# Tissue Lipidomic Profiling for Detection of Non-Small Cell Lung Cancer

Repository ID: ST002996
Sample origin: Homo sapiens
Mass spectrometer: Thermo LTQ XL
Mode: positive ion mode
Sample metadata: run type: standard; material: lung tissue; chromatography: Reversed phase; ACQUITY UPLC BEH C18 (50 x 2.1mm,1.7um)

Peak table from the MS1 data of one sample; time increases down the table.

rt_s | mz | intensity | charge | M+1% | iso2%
32 | 311.2691 | 8.7e6 | 1 | 18 | -
32 | 474.2594 | 7.0e6 | 1 | 26 | -
32 | 254.2113 | 2.0e6 | 1 | 17 | -
32 | 340.2821 | 1.7e6 | - | - | -
32 | 477.3663 | 1.4e6 | 1 | 24 | -
32 | 271.2269 | 1.3e6 | 1 | 18 | -
32 | 384.3084 | 1.2e6 | - | - | -
32 | 310.2354 | 8.9e5 | - | - | -
32 | 450.3791 | 7.5e5 | - | - | -
32 | 409.3420 | 6.9e5 | - | - | -
32 | 333.2513 | 6.7e5 | - | - | -
32 | 131.1067 | 6.6e5 | - | - | -
32 | 109.1015 | 5.3e5 | - | - | -
34 | 318.3003 | 8.2e7 | 1 | 21 | 2
34 | 460.2692 | 4.8e7 | 1 | 29 | 5
34 | 415.2115 | 4.3e7 | 1 | 26 | 4
34 | 362.3262 | 1.6e7 | 1 | 22 | 3
34 | 432.2380 | 1.2e7 | 1 | 30 | 6
34 | 453.1672 | 8.0e6 | 1 | 26 | 6
34 | 437.1934 | 7.8e6 | 1 | 29 | 5
34 | 406.3520 | 3.1e6 | 1 | 26 | -
34 | 488.3004 | 2.6e6 | 1 | 27 | -
34 | 119.0855 | 2.1e6 | - | - | -
34 | 500.3005 | 1.6e6 | 1 | 30 | -
34 | 281.1383 | 1.6e6 | - | - | -
34 | 192.1381 | 1.1e6 | - | - | -
34 | 482.4061 | 8.6e5 | - | - | -
34 | 452.3838 | 7.9e5 | - | - | -
34 | 263.0815 | 6.2e5 | - | - | -
34 | 481.3995 | 5.9e5 | - | - | -
34 | 397.2008 | 5.5e5 | - | - | -
35 | 274.2740 | 4.3e8 | 1 | 16 | 2
35 | 334.2949 | 4.4e6 | 1 | 22 | -
35 | 473.2644 | 1.9e6 | - | - | -
35 | 496.4215 | 1.9e6 | - | - | -
35 | 423.3580 | 1.6e6 | 1 | 37 | -
35 | 474.2840 | 1.5e6 | 1 | 33 | -
35 | 446.2536 | 1.4e6 | 1 | 24 | -
35 | 445.3398 | 1.0e6 | - | - | -
35 | 256.2272 | 8.2e5 | - | - | -
